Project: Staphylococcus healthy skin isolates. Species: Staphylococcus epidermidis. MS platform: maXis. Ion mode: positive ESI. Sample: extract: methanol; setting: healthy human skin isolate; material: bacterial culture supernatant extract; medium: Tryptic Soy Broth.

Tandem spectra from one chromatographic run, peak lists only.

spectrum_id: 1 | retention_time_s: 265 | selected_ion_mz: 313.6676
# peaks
(273.1323,999)
(116.0707,618)
(301.1289,335)
(206.0541,211)
(274.1401,161)
(188.0471,128)
(302.1286,124)
(186.1052,114)
(231.1200,85)
(183.1495,53)
(205.0752,49)
(87.1012,46)
(86.0988,44)
(113.1325,40)
(245.0680,36)
(124.0745,36)
(301.0948,36)
(163.0603,35)
(117.0637,35)
(232.1144,34)
(130.0485,28)
(166.1163,28)
(275.1477,27)
(218.0771,27)
(234.0881,27)
(279.2115,27)
(193.1414,26)
(229.1335,26)

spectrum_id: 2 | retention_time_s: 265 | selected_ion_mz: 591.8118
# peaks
(245.1113,999)
(229.1506,174)
(310.2021,139)
(246.1070,81)
(583.3492,65)
(211.1383,58)
(356.1925,56)
(184.1133,55)
(285.1024,55)
(227.1167,51)
(342.1859,51)
(195.1576,51)
(223.0413,51)
(314.1870,51)
(269.0710,50)
(148.0603,49)
(206.0909,49)
(101.0659,48)
(491.1564,48)
(118.0258,47)
(116.0685,46)
(339.1929,46)
(280.0756,45)
(259.1289,43)
(479.2297,43)
(170.0992,42)
(278.2081,42)
(327.1904,42)

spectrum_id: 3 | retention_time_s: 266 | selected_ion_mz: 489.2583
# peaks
(229.1522,999)
(183.1494,205)
(230.1443,186)
(136.0757,171)
(383.2295,171)
(286.1829,166)
(160.0647,150)
(257.1837,150)
(235.1527,147)
(463.2269,147)
(399.2094,145)
(165.1010,142)
(296.0959,138)
(133.0861,135)
(297.1172,135)
(116.0750,133)
(211.1344,130)
(249.1111,130)
(334.0638,130)
(328.1743,128)
(344.0961,128)
(374.2062,125)
(201.1239,123)
(245.1188,123)
(263.1291,123)
(361.1418,123)
(259.1400,118)
(260.0957,118)

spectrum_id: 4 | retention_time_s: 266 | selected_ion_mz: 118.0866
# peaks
(118.0870,999)
(118.0617,140)

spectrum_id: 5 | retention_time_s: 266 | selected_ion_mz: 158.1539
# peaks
(158.1511,999)
(158.0597,626)
(158.1075,117)
(158.0174,67)

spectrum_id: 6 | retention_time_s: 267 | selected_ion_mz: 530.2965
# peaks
(530.2955,999)
(229.1591,688)
(255.1068,339)
(227.1178,265)
(376.2131,261)
(398.2047,255)
(427.2053,233)
(120.0660,218)
(245.1302,209)
(330.1823,209)
(470.1843,205)
(183.1496,199)
(266.1208,199)
(361.1374,199)
(380.1630,199)
(203.0876,190)
(292.1256,187)
(101.1359,174)
(154.0714,174)
(289.1674,165)
(303.1778,165)
(303.1533,156)
(155.0769,149)
(287.1475,149)
(308.2050,149)
(432.9565,143)
(301.0711,140)
(318.1299,140)

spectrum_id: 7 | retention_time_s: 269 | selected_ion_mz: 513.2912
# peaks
(245.1133,999)
(244.1297,408)
(101.0713,384)
(298.1157,376)
(199.1449,372)
(132.0994,264)
(270.1216,256)
(383.2214,252)
(215.1355,248)
(419.0654,248)
(229.1477,232)
(245.0726,232)
(402.2393,220)
(207.0928,216)
(284.1651,216)
(472.1449,212)
(139.0897,208)
(171.1526,208)
(305.1367,208)
(100.0339,204)
(341.1661,200)
(217.1252,196)
(286.0543,192)
(495.3282,192)
(427.2773,188)
(295.1612,184)
(355.2368,184)
(252.0721,180)

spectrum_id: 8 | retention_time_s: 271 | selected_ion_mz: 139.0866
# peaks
(139.0887,999)
(121.0761,323)
(120.0410,280)
(109.0760,212)
(92.0568,202)

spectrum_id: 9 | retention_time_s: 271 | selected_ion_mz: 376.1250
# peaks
(376.1277,999)
(330.1229,659)
(213.0692,393)
(331.1175,270)
(185.0695,234)
(244.1559,208)
(167.0588,181)
(209.0830,145)
(256.1410,142)
(239.9759,138)
(261.2135,132)
(371.2158,132)
(310.0731,126)
(372.1920,126)
(224.0822,122)
(173.1224,106)
(314.1483,106)
(339.8951,102)
(229.1546,100)
(237.1544,100)
(369.1707,100)
(338.0089,96)
(331.2208,92)
(171.0799,87)
(265.1451,83)
(282.1950,79)
(359.1888,79)
(230.1574,77)

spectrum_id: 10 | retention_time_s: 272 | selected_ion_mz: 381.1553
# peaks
(381.1548,999)
(105.0333,228)
(231.1259,110)
(229.1526,109)
(273.1359,55)
(163.0666,38)
(251.1127,36)
(84.0463,35)
(118.0811,30)
(171.1376,29)
(331.1704,28)
(167.0816,28)
(106.0321,27)
(280.1494,27)
(326.1613,26)
(337.0381,25)
(185.1552,24)
(146.0322,24)
(267.0884,24)
(218.1135,23)
(223.0719,23)
(116.0674,23)
(252.1309,22)
(264.2162,22)
(357.0815,22)
(105.0132,21)
(175.0881,21)
(344.1999,21)

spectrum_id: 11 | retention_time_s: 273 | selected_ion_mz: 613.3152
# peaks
(230.1148,999)
(420.1881,995)
(307.1102,891)
(318.1745,818)
(120.0777,678)
(392.1913,615)
(263.1017,579)
(393.1939,556)
(229.1301,534)
(243.1441,475)
(567.2682,448)
(421.1910,443)
(162.0997,375)
(376.1873,375)
(118.0867,366)
(299.1154,357)
(129.0959,353)
(244.1319,353)
(328.1064,353)
(431.2549,335)
(228.1285,330)
(392.1518,321)
(342.1916,303)
(431.2095,303)
(195.1155,298)
(229.1559,298)
(233.1594,294)
(326.2020,294)

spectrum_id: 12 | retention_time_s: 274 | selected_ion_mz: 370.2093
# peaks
(273.1346,999)
(229.1519,927)
(301.1267,886)
(183.1520,284)
(274.1372,187)
(206.0542,169)
(231.1583,128)
(302.1251,111)
(230.1542,109)
(211.1492,108)
(188.0430,100)
(178.0571,91)
(183.1275,78)
(132.1006,59)
(158.0900,59)
(211.0957,57)
(357.2168,50)
(160.0660,49)
(231.0939,49)
(255.1253,48)
(120.0757,47)
(230.1095,47)
(147.0805,46)
(195.1172,45)
(178.1280,44)
(368.1604,44)
(161.0503,43)
(236.1996,43)

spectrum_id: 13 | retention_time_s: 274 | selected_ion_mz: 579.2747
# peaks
(579.2820,999)
(116.0719,392)
(326.2046,313)
(383.2350,264)
(432.2010,234)
(261.1323,222)
(224.1483,210)
(251.1570,203)
(235.1116,185)
(471.2688,185)
(168.0862,182)
(439.1551,182)
(201.1226,179)
(205.0756,173)
(484.2013,170)
(207.1787,167)
(297.1739,164)
(360.2024,164)
(390.1314,164)
(576.3376,164)
(159.0933,161)
(217.1347,161)
(279.1675,158)
(255.1188,155)
(270.1977,155)
(216.1459,152)
(540.2472,152)
(361.1852,149)

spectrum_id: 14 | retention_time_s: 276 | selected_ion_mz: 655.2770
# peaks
(655.2746,999)
(244.1335,166)
(478.2389,123)
(537.2528,119)
(597.2558,111)
(581.2315,105)
(596.2645,105)
(464.2212,92)
(653.3966,85)
(116.0736,84)
(229.1544,75)
(245.0997,75)
(158.0648,74)
(537.2216,73)
(120.0756,69)
(294.8361,69)
(524.3041,68)
(523.2307,67)
(323.1290,67)
(267.1134,61)
(536.1680,61)
(597.2869,61)
(213.0355,57)
(522.2348,56)
(212.1133,55)
(260.9959,54)
(301.1673,53)
(352.2394,53)

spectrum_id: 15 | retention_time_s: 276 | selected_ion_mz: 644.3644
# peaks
(644.3632,999)
(344.1823,381)
(531.2830,322)
(199.1067,186)
(229.1258,152)
(227.1074,131)
(348.1799,122)
(336.1765,104)
(388.2110,103)
(642.2684,101)
(295.1619,97)
(229.1524,93)
(311.1790,93)
(275.1398,90)
(311.2069,89)
(349.0812,86)
(183.1483,84)
(434.2204,83)
(338.1808,79)
(181.1002,75)
(116.0751,74)
(496.1925,74)
(227.1264,73)
(245.1359,73)
(223.0875,71)
(347.1976,69)
(314.1693,66)
(364.1791,65)

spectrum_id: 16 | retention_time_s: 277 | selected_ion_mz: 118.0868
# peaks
(118.0854,999)
(118.1263,181)
(117.9538,166)

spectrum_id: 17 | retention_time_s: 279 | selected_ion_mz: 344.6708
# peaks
(335.1547,999)
(116.0737,545)
(240.0756,347)
(240.0586,262)
(268.0641,262)
(336.1581,248)
(242.0785,243)
(240.2076,226)
(243.1346,220)
(95.0828,206)
(229.1451,189)
(211.1464,186)
(183.1481,181)
(227.1468,164)
(222.0679,133)
(224.0908,133)
(229.1175,133)
(230.1140,130)
(223.0595,124)
(252.1749,119)
(280.1469,116)
(162.0269,113)
(117.0644,110)
(233.1402,107)
(241.2258,107)
(283.2409,107)
(240.2366,104)
(304.0336,102)

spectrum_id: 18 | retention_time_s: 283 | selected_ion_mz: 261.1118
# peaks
(261.1126,999)
(130.9994,185)
(163.1151,179)
(243.1914,175)
(206.0387,160)
(243.1097,100)
(136.0723,94)
(239.1018,38)

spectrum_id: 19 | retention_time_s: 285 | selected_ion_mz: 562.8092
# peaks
(295.1653,999)
(245.1228,907)
(344.1766,889)
(217.1343,518)
(199.1479,440)
(306.1404,394)
(296.1729,390)
(199.1048,367)
(84.0441,335)
(560.2866,312)
(247.1031,307)
(251.0945,302)
(171.1189,298)
(342.1765,298)
(231.1527,284)
(343.1839,284)
(316.1346,280)
(348.1338,270)
(539.2974,266)
(187.0496,257)
(499.0555,257)
(170.1198,247)
(261.0255,247)
(454.1970,247)
(458.2961,247)
(201.1486,238)
(227.1015,238)
(343.2483,238)

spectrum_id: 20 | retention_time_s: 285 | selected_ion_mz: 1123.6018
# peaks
(295.1586,999)
(344.1846,583)
(781.4524,545)
(342.1859,489)
(583.3211,486)
(539.2620,479)
(392.2155,471)
(428.2683,471)
(653.3718,450)
(455.2723,440)
(245.1325,437)
(584.3269,398)
(780.4306,374)
(926.4651,314)
(472.2980,304)
(472.2560,290)
(393.2253,269)
(151.0615,255)
(314.1851,255)
(652.3560,248)
(375.0800,241)
(688.6988,241)
(227.1025,224)
(344.1453,224)
(392.1614,224)
(472.2080,224)
(247.1101,210)
(296.1703,203)

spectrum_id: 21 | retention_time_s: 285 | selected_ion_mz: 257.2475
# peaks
(197.1261,999)
(89.0548,315)
(97.0914,293)
(116.0657,249)
(187.0272,249)
(197.0674,244)
(211.1437,191)
(214.1277,178)
(231.0516,173)

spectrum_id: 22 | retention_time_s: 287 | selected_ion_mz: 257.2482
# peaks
(239.1176,999)
(104.0712,890)
(241.1852,890)
(185.8838,830)
(197.1255,734)
(242.1834,602)
(121.0880,566)
(144.0993,553)
(172.0954,433)
(85.1038,241)

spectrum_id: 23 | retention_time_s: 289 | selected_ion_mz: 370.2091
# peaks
(229.1556,999)
(301.1274,370)
(273.1328,340)
(211.1436,152)
(230.1575,144)
(274.1333,138)
(206.0574,132)
(302.1378,129)
(183.1508,117)
(188.0426,108)
(132.1046,87)
(86.0959,86)
(205.0734,75)
(275.1303,60)
(86.0811,53)
(226.1560,48)
(231.0936,47)
(212.1491,41)
(231.1237,40)
(183.0838,38)
(128.0689,37)
(341.1672,35)
(352.1494,35)
(206.1206,32)
(231.1649,31)
(211.0957,31)
(215.0787,31)
(229.0531,31)

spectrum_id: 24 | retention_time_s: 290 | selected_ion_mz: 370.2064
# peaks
(229.1580,999)
(273.1328,584)
(301.1289,384)
(229.1227,160)
(132.1011,137)
(183.1565,132)
(302.1306,124)
(232.1293,93)
(188.0368,92)
(273.0914,87)
(335.2723,85)
(245.0687,84)
(250.1071,81)
(84.0440,79)
(305.0420,76)
(298.1008,75)
(304.0455,75)
(230.1550,71)
(201.1150,67)
(267.1151,67)
(184.1446,65)
(230.0115,65)
(231.0371,65)
(274.1405,59)
(244.9987,53)
(341.0968,50)
(211.1377,48)
(179.1030,45)

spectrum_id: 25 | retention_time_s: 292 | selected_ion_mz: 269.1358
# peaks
(269.1363,999)
(91.0548,53)
(151.9715,45)
(124.1218,33)
(233.1259,31)
(250.2024,31)
(86.1014,30)
(125.1316,30)
(206.8877,30)
(93.0678,30)
(251.1711,27)
(222.1905,25)

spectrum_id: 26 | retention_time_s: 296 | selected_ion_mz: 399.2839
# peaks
(399.2816,999)
(197.1833,367)
(271.2199,364)
(175.1074,351)
(147.0762,289)
(112.0778,271)
(308.1221,232)
(225.1910,204)
(235.2091,199)
(344.1012,191)
(113.0970,183)
(198.1822,175)
(381.2880,175)
(280.1451,173)
(382.2500,170)
(181.0685,155)
(397.1807,155)
(129.1053,152)
(174.9931,152)
(201.0607,139)
(102.0572,137)
(298.1108,137)
(382.3336,137)
(137.0933,134)
(217.1940,134)
(339.0596,134)
(248.1000,129)
(377.0378,129)

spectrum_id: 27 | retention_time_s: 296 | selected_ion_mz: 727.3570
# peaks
(326.2053,999)
(374.1621,671)
(261.0806,360)
(211.1452,330)
(727.3532,314)
(327.2180,197)
(402.1607,195)
(279.0822,176)
(183.1423,174)
(289.0742,161)
(612.2996,136)
(375.1594,134)
(116.0700,115)
(375.1381,101)
(374.1030,98)
(307.0698,96)
(179.0596,82)
(257.1098,82)
(285.1402,82)
(129.0894,80)
(289.0475,77)
(344.0733,77)
(403.1094,76)
(250.1423,75)
(553.2466,75)
(278.1480,74)
(231.1302,66)
(391.2749,65)

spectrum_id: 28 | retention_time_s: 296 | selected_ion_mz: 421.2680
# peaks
(421.2728,999)
(116.0766,174)
(213.0881,168)
(119.0871,165)
(230.0981,149)
(129.0585,146)
(267.1213,143)
(275.0350,137)
(289.1505,128)
(166.0895,119)
(274.1952,119)
(369.0810,119)
(377.1423,116)
(337.2172,100)
(394.1068,88)
(394.9660,85)
(131.1152,70)

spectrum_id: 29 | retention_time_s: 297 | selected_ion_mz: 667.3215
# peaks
(292.1071,999)
(264.1130,533)
(293.1112,221)
(265.1132,127)
(195.0572,40)
(167.0607,40)
(292.0378,23)

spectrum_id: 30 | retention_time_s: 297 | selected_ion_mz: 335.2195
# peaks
(335.2220,999)
(270.9149,223)
(329.1177,203)
(293.1108,188)
(333.2542,170)
(171.1550,167)
(122.0702,153)
(297.0228,138)
(289.1406,123)
(213.0625,115)
(86.0931,109)
(254.0703,109)
(185.0689,71)

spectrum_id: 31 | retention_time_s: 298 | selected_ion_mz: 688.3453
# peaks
(326.2082,999)
(335.1488,723)
(268.0701,631)
(363.1424,559)
(183.1469,482)
(573.2803,456)
(211.1443,444)
(460.1980,251)
(327.2078,229)
(688.3355,219)
(250.0612,219)
(574.2877,181)
(336.1505,127)
(269.0687,101)
(184.1537,97)
(116.0701,88)
(364.1558,85)
(461.2007,75)
(229.1544,70)
(575.2831,60)
(212.1445,51)
(351.2158,50)
(326.1303,48)
(685.3842,36)
(462.2067,33)
(373.1963,30)
(545.3016,29)
(432.2152,27)

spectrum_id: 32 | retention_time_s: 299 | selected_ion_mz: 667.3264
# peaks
(292.1064,999)
(264.1153,423)
(213.0682,121)
(539.1944,96)
(359.1903,92)
(256.0650,87)
(169.0560,84)
(621.9760,81)
(376.2292,78)
(231.1602,76)
(293.1194,76)
(337.2115,69)
(167.0687,68)
(217.1155,68)
(252.1316,68)
(580.9829,68)
(252.2285,67)
(408.3481,65)
(623.0336,65)
(250.1197,63)
(525.2247,63)
(361.1978,62)
(624.0607,62)
(182.9694,60)
(195.0468,60)
(401.2459,58)
(211.1050,57)
(265.1087,57)

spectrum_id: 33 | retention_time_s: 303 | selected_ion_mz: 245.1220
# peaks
(245.1232,999)
(191.1229,326)
(218.0781,218)
(145.9054,89)

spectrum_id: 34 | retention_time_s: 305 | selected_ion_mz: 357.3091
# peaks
(357.3088,999)
(339.2563,260)
(175.1112,143)
(129.1023,142)
(111.0500,123)
(297.2150,97)
(355.3104,93)
(115.0724,91)
(130.0838,90)
(297.0943,90)
(165.0600,88)
(123.1139,85)
(200.2038,71)
(340.2616,69)
(102.9473,68)
(175.0709,68)
(210.2170,68)
(102.0932,65)
(112.0738,57)
(217.1128,56)
(338.0110,52)
(147.1220,51)
(231.0560,51)
(112.0586,47)
(324.1105,47)
(321.2692,45)
(339.3010,44)
(355.1885,43)

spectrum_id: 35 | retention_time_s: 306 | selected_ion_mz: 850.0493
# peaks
(808.0028,999)
(809.0198,396)
(339.9133,355)
(742.6572,301)
(418.1875,293)
(667.2887,293)
(321.0797,285)
(451.9457,252)
(396.2388,248)
(308.0932,227)
(452.9402,215)
(471.9486,210)
(635.9855,202)
(656.8947,198)
(610.2093,194)
(270.1006,186)
(320.9198,173)
(431.9475,173)
(523.9363,173)
(808.4635,169)
(302.2314,161)
(298.1219,157)
(543.9525,157)
(245.1038,145)
(653.0007,145)
(309.9724,140)
(630.3406,140)
(574.2884,136)

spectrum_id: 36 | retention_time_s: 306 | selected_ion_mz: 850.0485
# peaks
(807.9979,999)
(850.0380,253)
(441.2202,142)
(291.9273,141)
(676.9885,141)
(465.2455,139)
(201.1386,137)
(233.0745,135)
(382.1360,133)
(675.9556,127)
(612.0311,126)
(341.9175,124)
(183.1532,118)
(641.7585,118)
(808.9586,118)
(188.0406,114)
(638.1364,107)
(809.0047,105)
(655.9575,103)
(173.9781,96)
(514.9150,96)
(552.1799,96)
(339.1655,94)
(426.0042,94)
(505.0801,94)
(633.1475,94)
(355.2342,92)
(261.1172,90)

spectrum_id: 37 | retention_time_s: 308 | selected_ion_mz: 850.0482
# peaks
(807.9948,999)
(694.0006,246)
(339.9309,239)
(675.9885,239)
(809.0014,229)
(274.0868,208)
(709.7363,200)
(196.8671,183)
(360.9409,176)
(676.9905,176)
(229.2030,172)
(642.2300,172)
(412.1557,169)
(810.0023,169)
(183.1560,162)
(597.1072,162)
(619.6361,158)
(401.2476,155)
(463.2331,155)
(656.8558,155)
(265.0288,151)
(317.1841,151)
(379.2544,151)
(489.1317,151)
(318.8966,148)
(525.3123,148)
(409.1639,144)
(635.9536,144)

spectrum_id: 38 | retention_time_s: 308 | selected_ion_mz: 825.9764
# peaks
(321.9304,999)
(772.2216,956)
(623.3576,885)
(337.8990,856)
(262.8914,814)
(247.8910,785)
(272.1908,785)
(402.2429,785)
(608.9906,757)
(229.9191,742)
(266.8936,699)
(383.2091,699)
(325.0862,685)
(351.1984,685)
(701.2070,671)
(449.8955,657)
(470.9023,657)
(561.2153,657)
(262.9331,642)
(277.9614,642)
(351.2295,628)
(437.1786,628)
(339.1869,600)
(584.9231,600)
(327.9565,585)
(223.1062,557)
(469.9241,557)
(339.1450,542)

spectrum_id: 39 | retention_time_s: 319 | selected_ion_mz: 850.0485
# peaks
(437.1932,999)
(807.9902,940)
(850.0410,598)
(278.9680,301)
(564.9742,280)
(328.9746,263)
(801.9996,255)
(431.9299,238)
(451.9536,222)
(472.8865,222)
(425.1190,213)
(521.0290,213)
(341.2381,209)
(437.1099,205)
(541.0416,205)
(571.3131,205)
(583.9779,205)
(308.1055,201)
(407.6854,201)
(431.9066,201)
(643.9981,201)
(633.0588,196)
(246.0918,192)
(509.2981,192)
(676.9828,192)
(753.2609,184)
(607.3280,180)
(379.9944,176)

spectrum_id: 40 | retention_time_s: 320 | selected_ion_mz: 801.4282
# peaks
(229.1556,999)
(335.1511,527)
(573.2903,312)
(182.9825,296)
(268.0752,292)
(439.2906,284)
(460.2002,284)
(363.1599,260)
(690.0125,256)
(211.1465,244)
(230.1514,236)
(438.1597,220)
(424.2399,216)
(658.4127,208)
(230.1125,192)
(341.2892,192)
(336.1538,184)
(250.0452,180)
(345.0681,176)
(441.2806,168)
(622.0109,168)
(671.3416,160)
(233.1757,156)
(474.9446,156)
(622.9634,156)
(336.8698,152)
(392.1891,152)
(284.8586,148)

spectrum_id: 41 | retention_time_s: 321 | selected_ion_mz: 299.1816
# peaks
(299.1856,999)
(257.2475,205)
(239.2339,105)
(263.2418,80)
(129.0883,78)
(195.9675,75)
(258.2515,71)
(252.0631,69)
(259.1509,60)
(253.1720,59)
(279.1958,56)
(297.1570,54)
(195.1118,52)
(280.2318,52)
(195.1597,47)
(280.2083,46)
(277.2695,25)
(279.2440,21)

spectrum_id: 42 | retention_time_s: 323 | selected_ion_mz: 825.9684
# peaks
(825.9625,999)
(693.9681,245)
(229.9257,216)
(823.0303,181)
(337.8971,164)
(380.1371,159)
(798.4400,154)
(354.6785,151)
(217.1299,149)
(473.1804,146)
(358.8756,144)
(415.2434,139)
(599.2654,139)
(193.1298,134)
(313.9197,134)
(455.0627,134)
(321.9268,129)
(300.1970,124)
(380.1828,121)
(393.2544,121)
(482.0264,119)
(630.0908,119)
(191.1187,112)
(551.1772,112)
(245.8922,109)
(704.9845,109)
(540.0850,107)
(355.9064,104)

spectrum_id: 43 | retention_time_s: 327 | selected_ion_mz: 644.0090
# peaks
(317.2615,999)
(299.2552,453)
(437.1871,314)
(318.2724,266)
(644.0156,216)
(111.1203,202)
(282.1613,160)
(133.0932,139)
(392.1890,130)
(179.1256,128)
(325.1174,125)
(408.9408,125)
(461.1994,123)
(181.0914,120)
(183.1430,120)
(446.1781,112)
(97.9114,101)
(298.0388,101)
(265.1108,99)
(318.8094,99)
(237.9614,96)
(545.3127,96)
(430.7274,93)
(409.3070,88)
(472.2692,88)
(320.2899,85)
(418.8061,77)
(372.0818,75)

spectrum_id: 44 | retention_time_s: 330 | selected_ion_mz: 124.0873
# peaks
(124.0858,999)
(124.0536,288)
(123.9663,273)
(123.0471,199)

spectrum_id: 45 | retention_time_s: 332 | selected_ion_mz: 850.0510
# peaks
(808.0016,999)
(850.0524,416)
(675.9775,253)
(438.1925,229)
(408.1218,193)
(808.9967,167)
(246.9197,165)
(291.0182,135)
(365.9634,135)
(573.0246,133)
(357.0678,120)
(107.9681,118)
(247.9861,116)
(362.0930,116)
(299.9341,114)
(435.1771,114)
(808.9373,114)
(264.0935,111)
(437.1375,111)
(474.9433,109)
(444.2126,107)
(229.9229,105)
(467.3086,105)
(484.1695,105)
(685.0040,105)
(441.2410,94)
(564.9526,94)
(310.7367,92)

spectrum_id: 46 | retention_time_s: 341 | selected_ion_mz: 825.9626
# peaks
(825.9626,999)
(734.0410,293)
(581.9398,235)
(245.8959,229)
(247.8921,215)
(226.9160,209)
(648.8856,202)
(239.0425,198)
(361.9339,198)
(370.9769,192)
(267.0589,182)
(263.9019,175)
(230.0513,172)
(334.8904,172)
(713.9081,168)
(423.1167,165)
(248.1251,161)
(355.9173,161)
(528.2892,161)
(350.1541,155)
(446.9780,155)
(358.8866,145)
(763.0482,145)
(823.2623,138)
(461.1673,135)
(337.8924,131)
(423.4454,131)
(553.8443,131)

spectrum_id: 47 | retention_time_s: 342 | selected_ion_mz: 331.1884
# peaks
(331.1864,999)
(207.0566,208)
(151.9915,202)
(252.8548,178)
(123.1243,172)
(129.0625,160)
(307.2176,145)
(254.9338,119)
(263.0420,110)
(272.0861,101)
(313.0489,86)
(329.2145,71)
(125.1158,53)
(215.1279,41)

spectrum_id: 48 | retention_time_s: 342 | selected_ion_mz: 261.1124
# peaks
(261.1089,999)
(232.9846,151)
(259.1172,113)
(204.0934,81)

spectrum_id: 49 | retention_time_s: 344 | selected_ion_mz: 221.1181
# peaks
(221.1153,999)
(193.1175,165)
(165.0527,165)
(137.0630,130)
(165.0861,76)
(175.1160,74)
(166.0685,69)
(133.1021,58)
(147.1134,57)
(164.0552,57)
(194.1153,57)
(111.0464,55)
(151.1027,50)
(120.0823,45)
(163.0714,43)
(95.0379,42)
(123.1140,42)
(176.0324,34)

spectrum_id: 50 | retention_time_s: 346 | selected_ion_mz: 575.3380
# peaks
(299.1686,999)
(234.8673,219)
(167.1078,215)
(299.3127,215)
(300.1668,187)
(329.2039,177)
(260.1113,163)
(391.0953,160)
(520.2570,156)
(461.2914,153)
(238.0205,142)
(133.0871,139)
(297.2159,135)
(297.8775,135)
(330.1474,135)
(343.1289,135)
(408.9087,132)
(471.2870,128)
(310.1103,125)
(367.2050,125)
(520.0084,125)
(364.1569,114)
(554.3846,111)
(572.3700,104)

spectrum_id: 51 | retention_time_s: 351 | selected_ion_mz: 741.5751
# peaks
(371.2920,999)
(372.2902,299)
(371.2396,167)
(130.0497,117)
(129.0653,74)
(373.2817,69)
(242.2447,61)
(393.2778,54)
(381.2216,45)
(147.0750,44)
(251.1407,40)
(132.0491,39)
(415.2526,31)
(609.0673,31)
(373.3158,30)
(101.0717,29)
(97.1015,29)
(532.3198,29)
(354.2555,28)
(325.1986,27)
(537.8719,27)
(395.2646,25)
(225.2026,24)
(369.1465,24)
(225.9370,23)
(346.1062,22)
(512.3040,22)
(281.2125,21)
